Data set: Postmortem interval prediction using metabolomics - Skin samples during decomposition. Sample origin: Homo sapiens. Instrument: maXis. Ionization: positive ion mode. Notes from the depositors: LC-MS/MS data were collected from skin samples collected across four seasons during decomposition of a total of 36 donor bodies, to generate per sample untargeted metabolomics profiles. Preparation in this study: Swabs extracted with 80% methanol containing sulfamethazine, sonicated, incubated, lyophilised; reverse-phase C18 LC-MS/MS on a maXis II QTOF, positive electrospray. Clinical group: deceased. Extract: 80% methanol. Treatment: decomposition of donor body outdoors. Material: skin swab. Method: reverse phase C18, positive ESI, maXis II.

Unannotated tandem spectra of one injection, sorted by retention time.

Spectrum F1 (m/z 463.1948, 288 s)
mass: 139.0782 159.1225 189.1304 193.1126 198.0830 221.1062 223.0950 227.1345 228.1316 233.0821 235.1297 239.1676 241.1475 243.0718 245.1014 245.1384 247.0522 261.1118 263.1265 265.1877 347.1077 348.0880 401.2020 422.1702 423.1776 442.2492 443.2625 444.2711 445.2754 446.2139 447.3435 455.1566 461.2142 461.2433 461.2863 463.1904
int: 17 15 14 14 16 24 24 27 18 27 19 18 18 29 17 23 15 16 16 15 61 24 30 15 18 16 64 17 18 15 16 18 62 79 39 999

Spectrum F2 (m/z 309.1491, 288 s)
mass: 125.0254 133.0654 137.0623 143.0782 150.0657 161.0574 163.0743 164.1079 171.1167 178.0909 179.0907 182.1098 191.1006 193.0680 194.0935 195.0957 203.1441 209.1508 213.9124 223.1248 224.0783 224.1049 225.1158 229.0914 235.0670 235.1074 251.1305 253.0926 273.1847 277.1051 283.0916 291.1869 292.1927 293.2220 307.1578 307.1851
int: 373 446 473 353 626 380 480 340 366 413 340 353 333 519 506 413 320 386 493 480 433 340 393 506 519 353 326 360 666 333 333 999 473 626 453 859

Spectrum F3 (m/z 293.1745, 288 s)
mass: 95.0477 95.0899 109.1036 121.0654 129.0915 153.0159 160.0858 170.0323 170.0532 177.1582 183.1428 185.0504 187.1179 193.1609 195.1003 195.1308 203.1048 204.0517 209.1197 215.0986 239.1887 241.0604 257.1481 258.2095 259.1817 273.1959 275.1316 275.1894 277.2195 291.1537 291.2047 293.1766
int: 132 156 95 177 174 185 143 182 140 87 98 177 108 124 296 137 164 156 95 135 114 143 148 248 132 135 63 262 193 74 235 999

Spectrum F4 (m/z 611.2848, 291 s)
mass: 127.1122 149.0656 151.0800 159.0810 161.0993 193.0732 199.1036 205.0125 206.1259 245.1566 261.1177 267.1606 269.1302 287.1620 297.1689 303.1314 314.1991 337.0927 338.1147 363.1748 364.1855 365.1378 366.0233 366.0930 366.1354 366.1925 367.1482 369.1617 383.1801 390.2069 407.1783 429.1823 550.2197 609.2528 609.3348 609.3851
int: 29 46 26 30 27 29 26 29 28 29 54 81 35 30 30 27 28 38 34 39 39 999 27 42 172 40 34 29 33 33 37 27 27 229 61 41

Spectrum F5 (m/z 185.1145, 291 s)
mass: 84.9562 100.9914 101.0598 111.0808 125.0483 139.0987 161.9650 167.0970 167.1364 168.1510 183.0980 185.1131
int: 163 99 112 220 166 169 214 112 150 207 51 999

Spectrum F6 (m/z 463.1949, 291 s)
mass: 95.0719 96.0419 189.1047 209.1215 213.1092 221.1028 223.1338 225.1101 228.1811 231.1282 233.0666 241.0738 241.1720 243.0035 243.0898 251.1229 259.1444 261.1052 262.1060 265.1046 265.1477 273.1767 277.1260 285.1221 289.1550 307.1299 319.1948 331.1294 333.1939 341.1591 401.2453 441.1512 446.2812 461.2404 461.2729 463.1967
int: 33 32 35 31 39 32 33 35 40 51 44 36 33 35 215 35 30 63 31 37 59 32 31 41 33 33 36 33 34 136 33 36 35 91 93 999

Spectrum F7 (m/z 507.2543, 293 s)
mass: 98.8817 101.0645 123.0786 139.0688 197.0591 203.1416 207.0942 209.1080 233.0683 234.0708 247.1337 249.1193 257.1697 261.1092 262.1120 263.1065 266.1856 267.1555 269.1299 282.1414 310.1732 320.1906 335.2184 337.0682 337.1120 349.1592 353.2009 404.2420 453.0987 488.3134 489.2669 489.3034 504.2922 505.2121 505.2690 505.2897
int: 113 113 148 109 144 109 132 111 136 115 99 160 117 999 243 144 158 181 119 175 101 111 101 125 130 103 107 105 111 101 113 173 107 290 426 405

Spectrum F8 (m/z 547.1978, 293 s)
mass: 125.0929 133.0907 167.0999 169.0927 173.0358 177.1254 195.0781 207.0665 207.0985 209.0444 233.0805 234.0799 235.0863 245.1360 246.1515 248.1165 248.1416 261.1038 277.1649 281.2195 307.1473 321.1675 335.1775 335.2065 336.9916 337.1054 337.2062 338.1096 339.1061 339.1825 370.1823 375.1306 511.2209 545.2419 545.2885 545.3319
int: 27 35 26 23 25 24 24 27 22 31 181 50 22 40 22 24 22 38 54 22 41 29 22 27 31 999 44 221 35 42 22 22 26 26 55 36

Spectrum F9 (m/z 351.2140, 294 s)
mass: 119.0592 153.0695 163.1098 173.1091 181.1222 183.1028 192.0764 193.0942 195.0715 207.1939 209.0571 215.0246 217.1623 227.1355 229.0437 235.1741 250.9605 258.1591 265.1038 291.1905 292.1956 294.1445 297.2224 297.2491 317.1790 317.2329 331.1077 334.2603 335.1870 335.2134 349.0894 349.1160 349.1904
int: 290 117 177 142 163 191 202 188 167 85 209 220 216 163 103 106 39 206 230 149 138 167 159 195 124 167 206 206 266 135 120 152 999

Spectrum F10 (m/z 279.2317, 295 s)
mass: 91.0531 123.1176 127.1106 135.1171 137.1316 139.0460 141.1321 149.0101 149.1323 153.0988 165.1612 169.0857 175.1485 177.1664 179.1019 181.1200 187.1481 199.1050 204.0976 205.1671 214.9958 216.1691 218.1035 219.1307 221.0830 221.1488 233.2309 237.1532 239.1225 242.1492 244.2113 260.1494 260.1713 261.1859 263.1710 277.1750
int: 424 959 999 487 367 392 408 296 439 296 607 424 336 336 455 344 432 360 312 392 320 455 312 448 360 328 551 392 408 535 376 632 511 464 408 823

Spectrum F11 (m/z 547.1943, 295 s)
mass: 106.0374 133.9679 149.0685 184.1126 223.0899 223.1732 229.0275 233.0733 234.0830 249.0572 261.1116 265.1587 307.1590 308.2043 309.0969 309.2086 335.0291 335.0640 335.0912 335.1925 336.1140 336.2135 337.0118 337.1073 338.1076 339.1012 339.1859 373.1964 374.2193 475.0145 508.9524 527.3751 529.3237 545.2415 545.2665 545.3311
int: 33 25 24 31 27 24 26 189 36 28 77 28 36 33 27 37 34 77 116 70 25 27 24 999 147 28 45 30 27 29 25 25 29 55 48 66

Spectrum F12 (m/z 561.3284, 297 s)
mass: 125.0955 139.0726 167.0708 171.1046 189.1134 213.1105 214.1180 222.0841 227.1290 245.1362 261.1123 275.2028 299.1948 303.1575 337.0894 355.1767 355.2104 356.2162 369.2240 373.2271 374.2244 383.2061 387.2426 401.2147 405.2163 415.2227 525.3145 526.2993 541.2260 543.2489 543.3082 544.3198 545.3294 558.3133 559.3242 561.3355
int: 434 141 164 290 441 602 146 142 999 178 251 191 327 142 188 221 456 220 453 707 273 146 478 422 142 282 515 225 164 174 788 179 261 158 220 674

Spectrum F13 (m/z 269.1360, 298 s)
mass: 85.0576 85.0802 99.0404 121.1050 167.0761 171.0749 172.0697 203.0226 207.0949 207.1827 213.0232 225.0798 233.1531 243.1227 251.1444 251.1835 252.1162 252.1802 253.1542 267.1486 267.1674 269.1360
int: 116 71 131 69 47 72 89 77 61 77 26 97 64 73 76 57 26 46 72 118 170 999

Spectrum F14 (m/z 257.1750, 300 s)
mass: 99.0672 105.0232 113.0789 117.0917 118.0951 123.0519 123.0806 125.0569 125.0958 133.1009 139.1060 141.0921 142.0773 149.0847 150.1572 159.1774 163.0671 164.0699 164.0831 167.1493 169.0950 187.1200 187.1481 201.1621 209.1266 221.0783 237.1909 238.2034 239.1280 239.1765 240.1221 240.1911 241.1768 255.1055
int: 188 201 226 372 201 234 222 155 230 242 255 999 88 171 121 54 715 217 242 226 251 422 238 180 184 205 213 401 422 556 125 117 171 196

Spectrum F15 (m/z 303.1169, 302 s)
mass: 96.0468 113.0715 129.0959 136.0867 149.0474 163.0732 164.0703 169.1456 186.0942 193.1150 201.1386 212.1040 217.1936 233.0286 259.2091 274.1229 285.0813 285.1172 285.2263 296.0360 301.0785 301.1757 303.1211
int: 79 104 104 129 209 182 116 139 148 77 139 109 111 145 141 82 30 79 127 86 91 82 999

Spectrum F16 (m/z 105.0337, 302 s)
mass: 95.0496 105.0322
int: 234 999

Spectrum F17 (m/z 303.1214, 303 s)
mass: 99.0489 99.0822 109.0973 145.0900 156.0153 163.0711 195.0998 221.1894 225.1566 229.0983 233.0772 234.0784 247.2351 255.1718 261.1348 265.1065 275.1201 285.1572 292.2249 301.1378 303.1215
int: 197 241 189 152 97 215 167 167 167 111 45 160 186 167 186 200 82 134 41 156 999

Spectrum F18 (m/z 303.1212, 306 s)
mass: 95.0892 97.1054 111.1161 139.1063 145.0800 157.1230 159.0786 161.0626 163.0635 165.0187 203.1250 211.1105 227.0672 233.0759 233.1540 242.1499 251.1311 251.1876 260.1679 263.1575 267.0843 268.2779 277.1199 283.0249 286.0194 287.1381 301.1740 303.1202
int: 58 51 91 101 62 68 67 57 51 79 47 89 87 58 53 68 67 37 62 48 55 66 32 71 56 60 24 999

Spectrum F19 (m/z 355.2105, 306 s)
mass: 87.0483 107.0539 111.0455 119.0742 133.0685 133.1044 149.0386 149.0638 150.0719 167.1137 167.1431 181.0770 191.0657 193.0974 211.1289 223.1187 232.0926 237.1285 238.1593 255.2003 277.2171 291.2335 293.2174 301.1625 301.1917 307.2160 311.3143 321.1955 331.1062 335.2088 336.1873 339.2089 353.0545 353.2027 353.2306 353.2761
int: 268 182 209 284 280 331 170 979 205 174 237 150 999 328 189 229 142 249 249 268 170 209 150 158 221 186 197 213 150 205 150 229 170 517 426 150

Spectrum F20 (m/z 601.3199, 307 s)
mass: 123.0770 153.0839 163.1143 189.1119 214.0600 225.1092 227.1243 243.0952 243.1185 245.1383 261.1118 262.1192 289.1728 335.1442 337.1034 365.1337 366.1238 389.1559 397.2002 409.2241 413.2157 414.2268 415.1959 415.2456 437.2352 453.1890 519.2770 565.3262 581.2821 583.2495 583.3203 584.3275 585.2986 598.3223 599.2471 599.3153
int: 171 120 103 200 108 122 363 133 106 103 397 331 120 133 226 999 245 136 158 179 393 128 176 287 142 103 109 120 101 310 405 171 108 670 106 383

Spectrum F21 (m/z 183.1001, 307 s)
mass: 93.0699 95.0817 123.0643 125.0628 133.9433 137.0570 137.1330 147.9713 159.8701 159.9649 164.1131 183.0982
int: 72 79 110 113 70 43 77 130 86 132 96 999

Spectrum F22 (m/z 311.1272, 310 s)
mass: 107.0922 109.1022 123.0781 142.9426 143.0730 153.0863 155.1006 159.1030 183.0744 209.1158 217.1267 229.1271 237.1607 240.1644 247.2060 263.1638 263.2028 265.2097 274.1787 275.2019 276.1951 277.1528 277.2086 280.1804 280.2268 291.1779 292.2073 293.1678 293.2009 294.1928 295.2014 295.2285 308.1092 309.1564 309.2085 311.1281
int: 110 74 92 125 104 145 192 116 108 104 76 88 61 137 217 72 100 210 80 145 84 123 170 123 98 61 84 108 149 133 84 159 82 306 186 999

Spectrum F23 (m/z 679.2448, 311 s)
mass: 175.1160 211.0894 227.1229 246.1152 267.1255 297.1380 308.1458 329.1101 335.2166 337.0096 337.1029 337.2323 338.1118 364.9966 365.1367 365.1865 365.2360 366.1344 367.1440 367.2080 383.2413 397.2074 436.2453 437.1683 437.2029 438.1578 438.1973 440.2431 444.2948 467.2078 493.2327 594.2458 597.2513 659.3854 677.3101 677.3623
int: 28 33 83 28 43 33 26 41 51 30 415 71 135 27 999 41 37 261 44 48 30 30 29 27 45 35 45 27 30 32 41 32 31 30 35 52

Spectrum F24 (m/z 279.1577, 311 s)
mass: 113.0919 123.1175 135.1186 149.1012 153.0876 157.1168 162.0549 163.1164 165.1360 167.0661 171.0744 178.1160 179.1093 195.9421 201.0921 203.1847 205.1348 207.0744 215.1257 225.0948 233.1342 233.1541 233.2274 238.1182 245.1553 251.1696 251.2109 261.1255 266.7714 275.0108 277.1665 277.2201 279.1555
int: 40 44 148 72 84 97 67 95 94 50 105 78 68 67 38 51 51 46 74 83 92 71 43 67 64 82 55 97 42 56 74 121 999

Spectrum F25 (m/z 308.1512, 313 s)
mass: 93.0526 95.0863 144.0706 161.0973 163.1139 164.1112 171.0516 181.1322 192.0959 199.1156 201.1744 207.1468 223.0268 223.1332 227.1228 243.0546 249.1513 263.1941 264.1849 266.1364 267.0107 275.0622 283.2067 289.1078 290.1847 290.3535 291.1839 308.1531
int: 134 72 110 123 153 171 185 147 193 121 75 134 129 99 147 115 104 195 102 99 118 56 163 107 51 46 404 999

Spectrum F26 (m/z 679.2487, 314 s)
mass: 133.0962 192.1111 203.1560 215.1163 243.2575 267.1207 283.1425 292.3395 294.1433 307.1598 321.1790 335.2083 337.1025 337.2187 338.1078 339.1101 351.2281 365.1359 365.1916 366.1396 367.1431 367.2218 377.2027 381.1342 393.1870 409.2208 415.2357 466.2425 535.2561 603.3849 677.3073 677.3574 677.3918
int: 22 22 22 26 21 34 23 24 29 29 21 30 425 29 80 22 21 999 50 231 44 26 22 41 24 24 20 23 23 22 27 44 89

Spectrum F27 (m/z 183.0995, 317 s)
mass: 93.0668 157.1240 159.9515
int: 999 907 775

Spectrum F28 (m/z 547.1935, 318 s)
mass: 121.0756 124.0866 170.1183 183.1154 201.1097 203.1253 227.1337 229.1188 233.0737 234.0882 241.1024 245.9448 261.1045 265.1676 279.1714 293.1976 311.2373 335.1990 335.2289 336.2083 337.0407 337.1046 337.1812 337.2084 338.0327 338.0733 338.1097 339.0880 385.1847 409.1002 450.2581 509.2877 527.3455 529.2663 545.2808 545.3621
int: 46 43 32 31 27 30 42 28 184 47 32 27 66 40 27 32 29 80 103 31 44 999 27 35 49 79 245 45 28 27 29 48 35 51 41 80

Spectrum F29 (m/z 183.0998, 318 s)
mass: 97.9703 99.0403 121.1045 131.9753 141.0877 159.9400 159.9686
int: 722 986 694 514 777 569 999

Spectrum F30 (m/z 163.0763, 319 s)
mass: 105.0319 163.0736
int: 313 999

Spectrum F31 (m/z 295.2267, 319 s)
mass: 99.0802 110.1057 125.0988 126.1037 137.1237 147.1219 149.0966 151.1025 151.1517 153.1280 156.1074 161.1181 163.1197 164.0811 165.1252 171.0775 171.1074 179.1421 189.0830 189.1150 191.0468 207.0332 213.1527 232.1714 238.2254 241.1896 260.2133 261.2211 273.1394 276.2324 277.2117 278.2257 279.2303 291.0757 293.1768 293.2147
int: 103 103 124 114 101 101 91 143 134 95 87 85 99 93 116 101 108 310 99 112 95 101 112 105 128 103 105 136 153 143 999 505 252 110 159 97

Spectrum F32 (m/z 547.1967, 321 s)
mass: 96.0905 98.0665 113.1034 189.1100 213.1004 215.0302 227.1286 233.0750 261.1154 268.1555 269.0728 281.1040 287.8273 335.1321 335.1760 335.2146 336.2207 336.9822 337.1069 337.2253 338.1188 339.1185 339.2480 351.1816 357.2162 415.2110 447.2675 484.3002 528.2866 529.3031 529.3846 545.1593 545.1871 545.2718 545.3118 545.3631
int: 23 23 27 57 25 24 32 180 82 35 25 23 25 29 50 92 28 27 999 30 214 42 27 25 24 30 34 26 24 29 27 32 44 61 121 65

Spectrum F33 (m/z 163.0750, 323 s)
mass: 105.0327 163.0756
int: 329 999

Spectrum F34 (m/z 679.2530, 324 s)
mass: 95.0488 149.0612 163.0517 171.0156 175.0993 177.0799 187.0738 200.1667 202.1431 215.0946 227.0644 230.1246 286.1847 299.2492 315.0439 337.0537 337.1024 338.1082 343.2656 362.1164 362.2719 363.0840 363.1227 363.2126 364.1378 364.1829 365.0334 365.1363 365.2167 366.1399 367.2219 423.1825 479.1562 505.3025 605.4261 677.4476
int: 50 122 67 51 51 45 51 52 51 67 48 47 46 66 44 157 801 137 52 46 60 50 48 109 46 52 51 999 146 273 58 47 60 55 58 49

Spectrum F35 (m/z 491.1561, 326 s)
mass: 105.0334 149.0596 150.0645 160.9919 215.0236 267.0551 285.0639 334.0950 335.0992 336.0920 371.0765 389.0908 475.1055 476.1057
int: 116 143 25 57 22 27 30 999 103 23 62 36 111 35

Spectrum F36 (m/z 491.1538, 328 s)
mass: 105.0337 149.0611 150.0648 160.9913 178.9965 197.0128 215.0163 249.0445 267.0521 268.0571 285.0670 334.0955 335.0960 336.0920 345.0649 371.0814 389.0922 475.1055 476.1117 477.1076
int: 209 224 30 34 21 28 35 23 61 24 61 999 135 21 42 74 95 262 67 20

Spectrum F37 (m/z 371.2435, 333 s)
mass: 93.0684 95.0835 97.1006 98.1055 98.9650 99.0796 107.0682 107.0903 121.0434 125.0765 125.0953 129.0530 149.0638 159.1016 171.1055 183.1348 189.1109 219.1287 227.1260 228.1220 229.1945 241.0462 246.0847 247.1002 280.2549 282.1735 285.0648 295.0901 299.2137 317.2451 333.2204 342.0379 369.1717 369.2051 369.2383 371.2415
int: 41 49 84 36 34 41 48 87 36 44 72 36 34 37 57 28 118 26 107 34 34 34 34 29 31 36 44 47 31 52 27 29 52 36 47 999

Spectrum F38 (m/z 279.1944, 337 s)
mass: 81.0649 95.0794 105.0355 109.0669 109.0966 139.1096 141.1108 141.1269 149.1261 162.1103 167.1040 167.1343 174.8378 179.1375 207.1737 219.0580 235.0834 235.2391 243.1990 257.0440 261.2106 262.2286 263.1998 277.1723 277.2275
int: 577 413 655 310 689 999 525 500 448 551 500 457 215 603 491 379 525 405 569 310 620 431 258 284 258

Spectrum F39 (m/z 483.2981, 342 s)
mass: 119.0754 125.0989 127.1148 149.0585 157.0944 161.9913 163.0758 175.1010 179.0880 180.0963 187.0985 219.1326 233.0805 234.0562 243.9230 250.1886 253.1427 254.1071 254.1433 255.1554 259.1576 271.1718 277.2129 297.1747 325.1681 327.1511 335.2224 337.1076 379.2658 411.2669 429.2699 465.2820 465.3211 475.1717 481.2732 481.3230
int: 85 117 107 102 120 85 89 129 119 97 114 120 89 109 97 99 999 99 141 95 92 99 109 104 90 89 139 87 87 191 99 114 350 129 135 310

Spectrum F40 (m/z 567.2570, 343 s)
mass: 89.0443 105.0346 127.1402 149.0450 153.0986 177.1090 189.0404 194.0597 218.1427 221.1308 251.1263 261.1083 279.1573 285.0967 289.1837 295.1776 301.1281 327.2256 337.1067 337.2531 338.1127 341.1458 351.1268 365.1968 379.2809 381.1952 402.2226 529.3101 547.3398 549.3027 550.3356 564.3481 565.2051 565.3109 565.3699 565.4054
int: 60 69 80 65 61 92 67 75 76 55 81 67 90 82 65 57 70 56 999 72 211 61 129 58 104 61 72 66 59 59 63 74 56 154 83 116
